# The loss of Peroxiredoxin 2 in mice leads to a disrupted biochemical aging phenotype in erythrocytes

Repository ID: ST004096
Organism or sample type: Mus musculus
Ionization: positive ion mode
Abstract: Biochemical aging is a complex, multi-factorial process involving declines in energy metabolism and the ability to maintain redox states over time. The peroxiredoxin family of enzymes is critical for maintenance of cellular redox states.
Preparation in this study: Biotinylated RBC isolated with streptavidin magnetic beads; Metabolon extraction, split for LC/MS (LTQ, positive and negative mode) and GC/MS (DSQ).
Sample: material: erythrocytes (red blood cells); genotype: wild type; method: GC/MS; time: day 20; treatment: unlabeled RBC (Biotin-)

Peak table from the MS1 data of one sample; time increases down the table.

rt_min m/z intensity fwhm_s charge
5.57 251.2 9.3e4 1 -
5.57 66.1 8.3e4 3 -
5.57 246.0 8.3e4 1 -
5.57 70.1 7.9e4 2 -
5.57 115.1 6.4e4 1 -
5.63 78.1 6.2e4 2 -
5.63 197.3 6.2e4 2 -
5.64 206.5 1.1e5 3 -
5.64 76.0 1.1e5 7 -
5.64 130.3 1.0e5 1 -
5.64 146.0 2.3e5 1 -
5.64 177.1 2.2e5 1 -
5.64 100.1 2.0e5 1 -
5.64 175.1 1.7e5 1 -
5.64 221.1 1.6e5 1 -
5.64 191.2 1.6e5 1 -
5.64 117.0 1.3e5 1 -
5.64 243.2 1.2e5 1 1
5.64 266.3 1.2e5 1 -
5.64 242.1 1.1e5 2 -
5.64 134.2 9.0e4 1 -
5.64 66.1 8.9e4 2 -
5.64 168.0 8.9e4 1 -
5.64 158.0 8.1e4 1 -
5.64 178.1 7.5e4 1 -
5.64 228.2 7.1e4 1 -
5.64 222.1 6.5e4 1 -
5.64 135.1 6.3e4 1 -
5.64 190.6 6.1e4 3 -
5.64 131.1 2.7e5 1 -
5.64 146.4 2.0e5 2 -
5.64 59.2 1.9e5 1 -
5.64 58.1 1.6e5 1 -
5.64 145.4 1.3e5 2 -
5.64 144.3 8.9e4 1 -
5.64 57.1 8.9e4 2 -
5.64 132.1 8.6e4 1 -
5.64 149.9 8.0e4 1 -
5.65 282.2 1.0e5 1 -
5.65 265.3 8.2e4 1 -
5.65 283.1 8.1e4 1 1
5.65 51.0 7.5e4 3 -
5.67 96.1 9.0e4 2 -
5.67 70.2 8.7e4 4 -
5.68 206.6 2.2e5 1 -
5.68 239.1 8.3e4 2 -
5.69 56.1 1.5e5 1 -
5.69 392.2 1.0e5 1 -
5.70 281.1 1.1e5 3 -
5.70 100.1 2.8e5 1 -
5.71 146.0 6.9e4 2 -
5.73 132.5 6.2e4 2 -
5.73 144.2 1.4e5 1 -
5.73 120.1 6.2e4 3 -
5.74 100.1 8.3e4 1 -
5.74 174.3 6.6e4 1 -
5.75 190.8 8.0e4 3 -
5.75 71.6 7.3e4 2 -
5.75 130.1 2.0e5 1 -
5.75 202.2 1.2e5 1 -
5.75 56.1 6.9e4 2 -
5.76 130.5 7.4e4 3 -
5.76 149.1 7.1e4 1 -
5.77 145.8 8.6e4 1 -
5.78 146.2 1.7e5 2 -
5.78 198.0 6.0e4 2 -
5.79 282.3 7.0e4 2 -
5.79 281.3 1.9e5 2 -
5.80 255.2 1.5e5 2 -
5.80 210.3 1.3e5 1 -
5.80 227.2 8.2e4 2 -
5.80 341.1 6.5e4 1 -
5.80 133.1 1.4e5 2 -
5.80 103.1 7.9e4 1 -
5.80 270.0 7.1e4 1 -
5.81 190.9 6.8e4 2 -
5.81 72.2 2.4e5 2 -
5.82 131.1 6.4e4 6 -
5.82 253.2 1.5e5 1 -
5.82 173.1 1.3e5 1 -
5.82 56.2 8.4e4 1 -
5.82 154.2 7.8e4 1 -
5.82 327.2 7.1e4 1 1
5.82 172.2 6.2e4 1 -
5.85 191.2 1.3e5 1 -
5.85 206.3 9.0e4 4 -
5.85 193.1 6.1e4 6 -
5.86 221.1 6.6e4 2 -
5.86 264.9 6.3e4 2 -
5.86 188.6 6.1e4 1 -
5.88 120.0 8.8e4 4 -
5.89 206.7 1.7e5 1 -
5.91 188.1 1.2e5 1 -
5.92 170.2 8.3e4 1 -
5.93 189.2 1.8e5 1 -
5.96 206.6 9.9e4 2 -
5.96 188.1 9.2e4 2 -
5.96 210.2 8.5e4 1 -
5.96 84.1 8.3e4 2 -
5.96 98.2 7.6e4 3 -
5.97 96.1 7.0e4 2 -
5.97 173.2 2.1e5 2 1
5.97 172.2 1.5e5 2 -
5.97 100.1 1.1e5 2 -
5.97 133.1 1.1e5 4 -
5.97 115.0 8.2e4 1 -
5.97 65.2 6.6e4 2 -
5.98 131.1 2.5e5 1 -
5.98 149.1 2.3e5 2 1
5.98 72.1 2.3e5 3 -
5.98 130.1 2.2e5 1 -
5.98 99.2 1.5e5 2 -
5.98 144.8 1.1e5 2 -
5.98 71.1 9.7e4 2 -
5.98 132.1 9.3e4 2 -
5.98 119.9 8.1e4 2 -
5.98 57.2 8.0e4 2 -
5.98 60.0 7.9e4 1 -
5.98 78.2 7.7e4 2 -
5.98 169.8 7.6e4 1 -
5.98 51.3 6.2e4 1 -
5.98 59.1 1.7e5 2 -
5.98 145.5 1.5e5 2 -
5.98 87.0 1.2e5 1 -
5.98 79.1 1.1e5 2 -
5.98 70.0 9.8e4 2 -
5.98 58.1 7.5e4 3 -
5.98 67.0 6.9e4 2 -
5.98 98.9 1.4e5 3 -
5.99 187.9 7.5e4 1 -
6.01 198.2 1.0e5 1 -
6.01 120.0 7.0e4 1 -
6.03 192.2 2.4e5 1 -
6.03 191.2 2.2e5 1 -
6.03 163.1 9.8e4 1 -
6.03 177.2 8.8e4 1 -
6.03 123.2 6.0e4 1 -
6.04 76.0 1.1e5 2 -
6.04 193.2 7.5e4 1 -
6.04 205.6 6.7e4 4 -
6.04 136.2 6.1e4 1 -
6.04 56.0 6.7e4 1 -
6.04 104.9 6.5e4 1 -
6.05 51.1 6.6e4 2 -
6.05 237.2 8.5e4 2 1
6.05 208.3 8.3e4 3 -
6.05 86.1 6.0e4 2 -
6.06 241.1 7.8e4 2 -
6.08 241.2 8.2e4 1 -
6.08 237.3 8.9e4 1 -
6.08 146.6 1.3e5 1 -
6.09 66.1 6.6e4 2 -
6.10 191.1 1.3e5 2 -
6.12 96.1 9.9e4 2 -
6.13 58.1 6.5e4 4 -
6.13 99.1 6.4e4 2 -
6.13 72.2 2.3e5 2 -
6.13 56.1 1.4e5 2 -
6.13 216.2 1.3e5 1 1
6.14 128.2 1.6e5 2 -
6.14 319.2 9.2e4 1 -
6.14 70.0 8.4e4 2 -
6.14 160.2 6.6e4 2 -
6.14 131.0 6.1e4 3 -
6.15 114.2 1.3e5 1 -
6.15 59.0 1.3e5 2 -
6.15 143.5 6.8e4 1 -
6.15 208.3 7.1e4 2 -
6.17 281.1 1.2e5 4 -
6.17 174.1 9.9e4 1 -
6.19 280.0 8.7e4 2 -
6.19 291.9 2.3e5 2 -
6.19 291.1 2.0e5 2 -
6.19 287.0 1.8e5 2 -
6.19 309.4 1.5e5 2 -
6.19 114.0 1.5e5 1 -
6.19 112.1 1.3e5 1 -
6.19 164.1 1.2e5 1 -
6.19 279.7 1.1e5 2 -
6.19 126.1 1.1e5 2 -
6.19 254.2 1.1e5 1 -
6.19 289.6 1.0e5 1 -
6.19 220.0 1.0e5 2 -
6.19 306.1 9.9e4 1 -
6.19 278.7 8.4e4 1 -
6.19 86.1 8.3e4 2 -
6.19 98.2 7.4e4 2 -
6.19 229.2 6.9e4 1 -
6.19 108.1 6.5e4 1 -
6.20 87.0 2.9e5 1 -
6.20 223.1 2.8e5 1 -
6.20 145.1 2.7e5 1 -
6.20 122.9 2.7e5 1 -
6.20 120.0 2.6e5 1 -
6.20 56.1 2.4e5 1 -
6.20 107.0 2.3e5 1 -
6.20 55.1 2.2e5 1 -
6.20 197.1 2.2e5 1 -
6.20 178.0 2.0e5 1 -
6.20 176.2 2.0e5 1 -
6.20 60.1 1.9e5 1 -
6.20 290.2 1.9e5 1 -
6.20 310.6 1.9e5 1 -
6.20 79.1 1.9e5 1 1
6.20 268.1 1.8e5 1 -
6.20 220.6 1.8e5 2 -
6.20 85.1 1.6e5 1 -
6.20 188.2 1.5e5 2 -
6.20 51.1 1.4e5 1 -
6.20 280.6 1.4e5 1 -
6.20 101.1 1.4e5 2 -
6.20 175.2 1.3e5 2 -
6.20 287.2 1.3e5 2 -
6.20 252.3 1.3e5 1 -
6.20 143.1 1.3e5 2 -
6.20 113.1 1.2e5 2 -
6.20 53.0 1.2e5 1 -
6.20 66.1 1.2e5 2 -
6.20 166.1 1.1e5 2 -
6.20 238.1 1.1e5 2 -
6.20 187.4 1.1e5 2 -
6.20 308.0 8.8e4 1 -
6.20 239.2 8.6e4 1 -
6.20 54.1 8.2e4 1 -
6.20 266.0 7.0e4 2 -
6.20 251.0 6.8e4 1 -
6.20 87.9 6.4e4 1 -
6.20 52.2 6.2e4 1 -
6.20 204.1 2.4e5 2 -
6.20 102.1 2.4e5 2 -
6.20 114.3 2.1e5 2 -
6.20 202.9 2.0e5 1 -
6.20 106.1 1.8e5 1 -
6.20 129.1 1.7e5 2 -
6.20 63.1 1.6e5 1 -
6.20 197.5 1.1e5 1 -
6.20 64.1 9.6e4 1 -
6.20 84.2 9.4e4 3 -
6.20 186.8 8.1e4 2 -
6.20 219.2 6.9e4 2 -
6.20 62.0 6.7e4 1 -
6.20 83.2 6.4e4 2 -
6.20 218.2 1.8e5 1 -
6.20 129.6 1.3e5 2 -
6.20 158.3 8.7e4 1 -
6.20 161.4 7.7e4 2 -
6.22 144.1 9.0e4 2 -
6.23 69.1 2.3e5 2 -
6.23 160.2 1.4e5 2 -
6.23 99.1 1.1e5 2 -
6.23 128.1 2.1e5 2 -
6.23 99.3 7.5e4 1 -
6.23 68.2 6.5e4 2 -
6.23 100.1 2.3e5 1 -
6.23 143.2 9.8e4 2 -
6.25 197.2 7.1e4 1 -
6.25 280.8 6.6e4 3 -
6.28 206.6 1.1e5 1 -
6.28 130.9 7.8e4 4 -
6.29 131.3 6.9e4 3 -
6.30 209.1 7.9e4 2 1
6.32 120.2 8.4e4 3 -
6.32 188.2 1.1e5 2 -
6.33 148.1 1.7e5 2 -
6.33 221.1 1.6e5 1 1
6.33 189.2 1.4e5 1 -
6.33 58.1 7.5e4 2 -
6.33 205.1 6.5e4 1 -
6.33 205.7 6.2e4 4 -
6.33 132.8 9.0e4 3 -
6.34 96.0 7.0e4 3 -
6.35 76.3 8.4e4 3 -
6.36 169.2 1.7e5 2 1
6.36 71.9 9.6e4 1 -
6.36 57.0 8.6e4 2 -
6.37 206.6 1.1e5 2 -
6.41 316.1 2.1e5 1 1
6.41 266.1 1.4e5 2 -
6.41 281.1 1.1e5 5 -
6.41 146.3 8.3e4 2 -
6.41 193.1 7.5e4 4 -
6.41 132.4 6.7e4 1 -
6.41 131.1 6.6e4 3 -
6.41 99.8 6.1e4 1 -
6.42 74.1 2.6e5 2 -
6.42 72.1 1.9e5 3 -
6.42 191.1 8.8e4 3 -
6.42 151.2 8.4e4 1 -
6.42 431.3 6.9e4 1 1
6.42 168.1 6.5e4 1 -
6.42 100.4 6.0e4 1 -
6.42 206.5 1.5e5 1 -
6.42 267.1 6.8e4 5 1
6.43 140.6 1.3e5 2 -
6.43 141.3 8.9e4 1 -
6.43 216.3 7.8e4 2 -
6.43 66.0 6.2e4 6 -
6.44 188.2 9.1e4 2 -
6.44 145.2 7.1e4 1 -
6.44 139.5 6.4e4 1 -
6.45 111.4 2.9e5 1 -
6.45 70.1 1.4e5 2 -
6.45 84.2 1.3e5 2 -
6.45 82.1 1.1e5 2 -
6.45 55.1 9.9e4 2 -
6.45 66.8 7.8e4 2 -
6.45 223.1 7.5e4 2 -
6.45 83.1 6.7e4 2 -
6.46 69.1 2.4e5 2 -
6.46 68.2 2.2e5 1 -
6.46 195.2 1.8e5 1 -
6.46 96.1 1.7e5 2 -
6.46 429.1 1.6e5 1 1
6.46 208.2 1.5e5 3 -
6.46 54.2 1.5e5 1 -
6.46 110.1 1.3e5 1 -
6.46 148.1 1.2e5 4 -
6.46 58.1 1.1e5 2 -
6.46 206.0 8.0e4 1 -
6.46 97.1 6.7e4 2 -
6.46 221.1 6.5e4 2 -
6.46 67.2 6.2e4 2 -
6.46 342.1 1.9e5 1 -
6.46 209.1 1.4e5 2 1
6.46 343.0 1.1e5 2 1
6.46 430.3 1.0e5 2 -
6.46 78.0 8.7e4 2 -
6.47 341.2 2.7e5 2 -
6.47 324.9 1.5e5 2 1
6.50 248.2 1.4e5 1 -
6.50 146.0 7.0e4 1 -
6.50 100.1 9.8e4 1 -
6.50 86.1 9.3e4 2 -
6.50 133.0 8.9e4 2 -
6.50 120.0 7.2e4 4 -
6.50 59.2 6.8e4 2 -
6.52 146.5 1.7e5 1 -
6.52 133.0 8.0e4 3 -
6.53 191.3 9.7e4 2 -
6.53 281.5 9.7e4 2 -
6.54 282.3 2.6e5 1 -
6.54 281.1 1.6e5 2 -
6.54 72.1 1.5e5 2 -
6.54 125.1 1.4e5 2 -
6.54 283.2 1.0e5 1 -
6.54 140.2 8.2e4 1 -
6.54 111.1 6.7e4 1 -
6.54 68.1 6.4e4 3 -
6.54 213.3 2.2e5 1 1
6.54 267.2 1.6e5 1 1
6.54 56.1 1.3e5 1 -
6.54 176.9 6.9e4 1 -
6.54 104.0 6.7e4 1 -
6.54 57.2 6.4e4 1 -
6.54 96.1 6.2e4 2 -
6.54 123.4 6.0e4 2 -
6.55 51.0 7.1e4 1 -
6.55 149.1 8.2e4 3 -
6.57 66.1 8.6e4 1 -
6.58 299.2 8.0e4 2 1
6.58 131.2 6.6e4 1 -
6.60 205.6 6.5e4 2 -
6.61 133.1 1.0e5 1 1
6.63 72.2 1.4e5 4 -
6.64 69.2 1.0e5 3 -
6.64 120.1 6.6e4 4 -
6.65 466.0 1.2e5 1 1
6.65 76.4 7.1e4 2 -
6.65 66.1 7.8e4 1 -
6.66 282.2 6.8e4 2 -
6.66 209.1 1.0e5 3 -
6.66 193.2 6.7e4 2 -
6.67 131.1 7.3e4 1 -
6.68 148.2 1.4e5 7 -
6.68 71.8 7.1e4 2 -
6.69 147.5 1.3e5 1 -
6.70 72.2 7.7e4 1 -
6.70 205.3 6.6e4 2 -
6.70 66.0 6.5e4 3 -
6.71 76.0 6.5e4 3 -
6.71 267.0 6.3e4 2 -
6.71 68.6 9.6e4 1 -
6.72 146.8 2.6e5 2 -
6.74 72.3 1.0e5 1 -
6.74 51.1 6.5e4 2 -
6.75 283.1 7.8e4 3 -
6.75 206.3 2.7e5 3 -
6.75 191.0 1.8e5 2 -
6.75 410.2 1.8e5 2 -
6.75 146.2 1.2e5 4 -
6.75 71.4 9.8e4 3 -
6.75 76.0 7.2e4 3 -
6.75 204.6 6.4e4 3 -
6.76 225.0 1.5e5 1 -
6.76 193.1 1.3e5 2 -
6.76 148.1 1.3e5 2 -
6.76 282.1 1.2e5 1 -
6.76 151.1 1.1e5 1 -
6.76 70.1 1.1e5 1 -
6.76 71.0 1.0e5 1 -
